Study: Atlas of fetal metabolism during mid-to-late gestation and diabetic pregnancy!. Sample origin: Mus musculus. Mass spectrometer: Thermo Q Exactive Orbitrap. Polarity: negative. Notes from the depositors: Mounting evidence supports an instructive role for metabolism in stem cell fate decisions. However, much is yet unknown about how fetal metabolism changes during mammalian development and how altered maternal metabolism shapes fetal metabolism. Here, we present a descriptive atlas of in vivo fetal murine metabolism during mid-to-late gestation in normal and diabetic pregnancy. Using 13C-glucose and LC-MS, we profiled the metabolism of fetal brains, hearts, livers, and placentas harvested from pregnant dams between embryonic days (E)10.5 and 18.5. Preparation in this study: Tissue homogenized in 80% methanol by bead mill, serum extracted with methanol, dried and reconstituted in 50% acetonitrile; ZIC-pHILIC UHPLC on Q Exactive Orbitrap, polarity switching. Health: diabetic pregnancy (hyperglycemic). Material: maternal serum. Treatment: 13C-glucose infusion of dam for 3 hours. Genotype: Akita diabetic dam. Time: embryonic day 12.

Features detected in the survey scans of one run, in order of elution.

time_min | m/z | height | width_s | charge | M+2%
3.84 | 227.0910 | 3.8e4 | 61 | - | -
3.84 | 222.9903 | 3.1e4 | 32 | - | -
3.84 | 400.0898 | 3.0e4 | 32 | - | -
3.84 | 256.1541 | 2.8e4 | 19 | - | -
3.84 | 197.0569 | 2.5e4 | 26 | - | -
3.84 | 394.9933 | 1.9e4 | 22 | - | -
3.84 | 259.1537 | 1.7e4 | 36 | - | -
3.89 | 112.0499 | 5.4e5 | 28 | 1 | -
3.89 | 130.0492 | 4.7e5 | 45 | 1 | -
3.89 | 185.0118 | 4.0e5 | 45 | 2 | -
3.89 | 298.1046 | 3.1e5 | 45 | 1 | -
3.89 | 326.1228 | 1.7e5 | 51 | 1 | 18
3.89 | 339.9813 | 1.5e5 | 32 | - | -
3.89 | 72.9915 | 1.3e5 | 35 | - | -
3.89 | 147.0645 | 1.0e5 | 48 | - | -
3.89 | 175.0597 | 7.2e4 | 25 | - | -
3.89 | 332.1430 | 7.1e4 | 45 | - | -
3.89 | 353.0318 | 6.8e4 | 25 | - | -
3.89 | 373.0521 | 6.7e4 | 22 | - | -
3.89 | 165.9929 | 5.4e4 | 19 | - | -
3.89 | 166.0738 | 5.0e4 | 55 | - | -
3.89 | 166.0290 | 3.2e4 | 139 | - | -
3.89 | 166.0235 | 3.0e4 | 16 | - | -
3.89 | 362.9675 | 2.6e4 | 19 | - | -
3.89 | 110.0230 | 2.3e4 | 90 | - | -
3.89 | 544.9964 | 2.3e4 | 29 | - | -
3.89 | 385.1267 | 2.1e4 | 16 | - | -
3.89 | 257.9233 | 2.0e4 | 58 | - | -
3.94 | 103.0505 | 4.6e5 | 22 | 1 | 23
3.94 | 371.0323 | 3.2e5 | 48 | 1 | -
3.94 | 181.0255 | 2.9e5 | 51 | - | -
3.94 | 100.0024 | 1.6e5 | 32 | - | -
3.94 | 103.0429 | 1.1e5 | 38 | - | -
3.94 | 215.0715 | 1.0e5 | 25 | - | -
3.94 | 190.0163 | 5.1e4 | 32 | - | -
3.94 | 190.0704 | 4.9e4 | 58 | - | -
3.94 | 120.0108 | 4.8e4 | 25 | - | -
3.94 | 167.0157 | 2.9e4 | 38 | - | -
3.94 | 214.0753 | 2.7e4 | 16 | - | -
3.94 | 354.9905 | 2.7e4 | 41 | - | -
3.94 | 112.0386 | 2.2e4 | 83 | - | -
3.94 | 220.1454 | 2.2e4 | 225 | - | -
3.94 | 111.0071 | 2.1e4 | 74 | - | -
3.94 | 148.0057 | 1.5e4 | 16 | - | -
3.94 | 253.1283 | 1.3e4 | 23 | - | -
4.00 | 166.0400 | 5.0e4 | 32 | - | -
4.00 | 235.0711 | 3.3e4 | 16 | - | -
4.00 | 377.1039 | 3.2e4 | 32 | - | -
4.00 | 417.9583 | 2.6e4 | 19 | - | -
4.00 | 169.0602 | 1.9e4 | 26 | - | -
4.05 | 103.0496 | 5.3e5 | 22 | 1 | -
4.05 | 196.0269 | 2.7e5 | 38 | - | -
4.05 | 103.0284 | 1.9e5 | 16 | - | -
4.05 | 89.0003 | 1.7e5 | 16 | - | -
4.05 | 103.0652 | 1.6e5 | 32 | - | -
4.05 | 164.0928 | 6.3e4 | 25 | - | -
4.05 | 295.1487 | 6.3e4 | 41 | - | -
4.05 | 194.9043 | 5.7e4 | 19 | - | -
4.05 | 116.9268 | 5.4e4 | 110 | - | -
4.05 | 164.0626 | 5.0e4 | 19 | - | -
4.05 | 357.0063 | 4.9e4 | 38 | - | -
4.05 | 163.0383 | 4.5e4 | 55 | - | -
4.05 | 164.0772 | 4.3e4 | 12 | - | -
4.05 | 355.0139 | 4.0e4 | 32 | - | -
4.05 | 161.0630 | 3.2e4 | 19 | - | -
4.05 | 165.9960 | 3.0e4 | 83 | - | -
4.05 | 248.0526 | 2.8e4 | 16 | - | -
4.05 | 329.1330 | 2.5e4 | 45 | - | -
4.05 | 203.0309 | 2.3e4 | 25 | - | -
4.05 | 312.0710 | 2.1e4 | 16 | - | -
4.05 | 470.0062 | 1.9e4 | 55 | - | -
4.05 | 206.1017 | 1.8e4 | 29 | - | -
4.10 | 292.1388 | 3.8e5 | 41 | 1 | 16
4.10 | 103.0107 | 3.7e5 | 22 | 1 | -
4.10 | 103.0668 | 2.3e5 | 35 | - | -
4.10 | 89.0442 | 2.1e5 | 12 | - | -
4.10 | 298.1587 | 1.7e5 | 38 | - | -
4.10 | 338.0352 | 1.4e5 | 35 | - | -
4.10 | 103.0454 | 1.1e5 | 22 | - | -
4.10 | 103.0303 | 1.0e5 | 16 | - | -
4.10 | 147.0433 | 9.9e4 | 25 | - | -
4.10 | 179.0098 | 6.6e4 | 35 | - | -
4.10 | 410.0852 | 5.8e4 | 25 | - | -
4.10 | 256.9180 | 5.5e4 | 22 | - | -
4.10 | 148.0597 | 3.6e4 | 32 | - | -
4.10 | 351.1307 | 3.4e4 | 19 | - | -
4.10 | 177.0751 | 3.3e4 | 100 | - | -
4.10 | 218.9951 | 2.9e4 | 12 | - | -
4.10 | 222.0607 | 2.7e4 | 22 | - | -
4.10 | 289.1391 | 2.7e4 | 45 | - | -
4.10 | 165.9593 | 2.5e4 | 29 | - | -
4.10 | 187.0958 | 1.7e4 | 32 | - | -
4.10 | 205.0231 | 1.6e4 | 22 | - | -
4.16 | 89.0150 | 5.3e5 | 13 | - | -
4.16 | 82.9525 | 3.3e5 | 22 | - | -
4.16 | 200.0596 | 2.4e5 | 29 | 1 | 59
4.16 | 103.0350 | 2.0e5 | 19 | - | -
4.16 | 336.0707 | 1.8e5 | 48 | - | -
4.16 | 103.0255 | 1.5e5 | 48 | - | -
4.16 | 84.9496 | 9.2e4 | 19 | - | -
4.16 | 182.9551 | 8.7e4 | 142 | - | -
4.16 | 327.0220 | 6.3e4 | 19 | - | -
4.16 | 329.0377 | 5.8e4 | 19 | - | -
4.16 | 412.1009 | 5.2e4 | 22 | - | -
4.16 | 339.0806 | 4.8e4 | 45 | - | -
4.16 | 239.0910 | 4.8e4 | 42 | - | -
4.16 | 296.0983 | 4.5e4 | 42 | - | -
4.16 | 269.1019 | 4.4e4 | 55 | - | -
4.16 | 164.0637 | 4.2e4 | 16 | - | -
4.16 | 164.0487 | 4.1e4 | 22 | - | -
4.16 | 408.1391 | 3.9e4 | 19 | - | -
4.16 | 375.1573 | 3.1e4 | 25 | - | -
4.16 | 300.1436 | 2.9e4 | 16 | - | -
4.16 | 279.0667 | 2.8e4 | 19 | - | -
4.16 | 269.0653 | 2.5e4 | 25 | - | -
4.16 | 188.0548 | 2.0e4 | 71 | - | -
4.21 | 89.0194 | 5.6e5 | 13 | 1 | -
4.21 | 92.0419 | 2.3e5 | 19 | - | -
4.21 | 199.0361 | 2.3e5 | 42 | - | -
4.21 | 89.0184 | 2.1e5 | 26 | - | -
4.21 | 167.0559 | 1.7e5 | 289 | 1 | -
4.21 | 168.0484 | 1.4e5 | 279 | - | -
4.21 | 225.1117 | 4.9e4 | 58 | - | -
4.21 | 336.8968 | 4.6e4 | 103 | - | -
4.21 | 410.1547 | 4.4e4 | 23 | - | -
4.21 | 150.0213 | 3.4e4 | 35 | - | -
4.21 | 427.1097 | 3.2e4 | 19 | - | -
4.21 | 183.1010 | 2.8e4 | 125 | - | -
4.21 | 94.9544 | 2.6e4 | 174 | - | -
4.21 | 160.0386 | 2.2e4 | 19 | - | -
4.21 | 233.1014 | 1.7e4 | 42 | - | -
4.26 | 221.0107 | 2.3e5 | 22 | 1 | 14
4.26 | 239.0385 | 1.8e5 | 29 | - | -
4.26 | 189.0542 | 1.4e5 | 13 | 1 | 65
4.26 | 71.0122 | 1.3e5 | 58 | - | -
4.26 | 206.0450 | 1.1e5 | 173 | - | -
4.26 | 224.0208 | 9.8e4 | 32 | - | -
4.26 | 193.0604 | 8.7e4 | 22 | - | -
4.26 | 115.0189 | 5.9e4 | 29 | - | -
4.26 | 203.0696 | 4.6e4 | 23 | - | -
4.26 | 338.0775 | 4.4e4 | 45 | - | -
4.26 | 342.0906 | 4.2e4 | 48 | - | -
4.26 | 377.1402 | 3.8e4 | 124 | - | -
4.26 | 359.1230 | 3.5e4 | 51 | - | -
4.26 | 261.0206 | 3.2e4 | 22 | - | -
4.26 | 182.9794 | 3.0e4 | 26 | - | -
4.26 | 180.0650 | 2.0e4 | 122 | - | -
4.26 | 261.1483 | 2.0e4 | 38 | - | -
4.31 | 89.0256 | 5.2e5 | 32 | 1 | 88
4.31 | 186.0439 | 4.0e5 | 26 | 1 | 82
4.31 | 89.0251 | 3.9e5 | 26 | - | -
4.31 | 245.0765 | 3.3e5 | 35 | 1 | -
4.31 | 89.0172 | 2.9e5 | 22 | 1 | -
4.31 | 92.0422 | 2.5e5 | 26 | - | -
4.31 | 89.0264 | 2.0e5 | 32 | - | -
4.31 | 92.0556 | 1.6e5 | 23 | - | -
4.31 | 89.0273 | 1.4e5 | 26 | - | -
4.31 | 89.0348 | 1.4e5 | 19 | - | -
4.31 | 90.0164 | 1.2e5 | 29 | - | -
4.31 | 94.0369 | 1.0e5 | 32 | - | -
4.31 | 263.0219 | 1.0e5 | 29 | - | -
4.31 | 115.0018 | 8.6e4 | 29 | - | -
4.31 | 133.0486 | 7.9e4 | 41 | - | -
4.31 | 237.0883 | 6.6e4 | 42 | - | -
4.31 | 243.0608 | 5.1e4 | 32 | - | -
4.31 | 236.0923 | 4.7e4 | 23 | - | -
4.31 | 317.0154 | 4.4e4 | 29 | - | -
4.31 | 238.0422 | 4.4e4 | 29 | - | -
4.31 | 232.0859 | 4.2e4 | 23 | - | -
4.31 | 178.0163 | 3.2e4 | 35 | - | -
4.31 | 166.9557 | 3.0e4 | 51 | - | -
4.31 | 199.0266 | 2.8e4 | 22 | - | -
4.37 | 160.0598 | 5.8e5 | 45 | 1 | -
4.37 | 103.0506 | 2.4e5 | 19 | - | -
4.37 | 92.0092 | 2.3e5 | 29 | - | -
4.37 | 89.0114 | 2.1e5 | 38 | - | -
4.37 | 233.0824 | 1.8e5 | 26 | 1 | 110
4.37 | 250.0363 | 1.3e5 | 51 | - | -
4.37 | 130.1011 | 1.1e5 | 13 | - | -
4.37 | 90.0034 | 1.0e5 | 32 | - | -
4.37 | 197.0300 | 8.3e4 | 26 | - | -
4.37 | 91.0063 | 6.7e4 | 29 | - | -
4.37 | 238.0910 | 6.5e4 | 35 | - | -
4.37 | 122.9658 | 5.8e4 | 139 | - | -
4.37 | 110.0342 | 5.7e4 | 38 | - | -
4.37 | 245.1380 | 5.2e4 | 64 | - | -
4.37 | 174.0391 | 5.1e4 | 38 | - | -
4.37 | 92.0389 | 4.9e4 | 10 | - | -
4.37 | 192.9965 | 4.0e4 | 29 | - | -
4.37 | 328.0436 | 4.0e4 | 35 | - | -
4.37 | 411.0878 | 3.7e4 | 45 | - | -
4.37 | 133.0297 | 2.9e4 | 29 | - | -
4.37 | 194.9383 | 2.8e4 | 23 | - | -
4.37 | 187.0232 | 2.6e4 | 26 | - | -
4.37 | 215.0546 | 2.2e4 | 86 | - | -
4.37 | 244.1177 | 2.0e4 | 102 | - | -
4.37 | 182.9481 | 2.0e4 | 26 | - | -
4.43 | 288.9846 | 3.1e5 | 32 | 1 | -
4.43 | 89.0340 | 2.3e5 | 35 | - | -
4.43 | 92.0235 | 2.3e5 | 26 | - | -
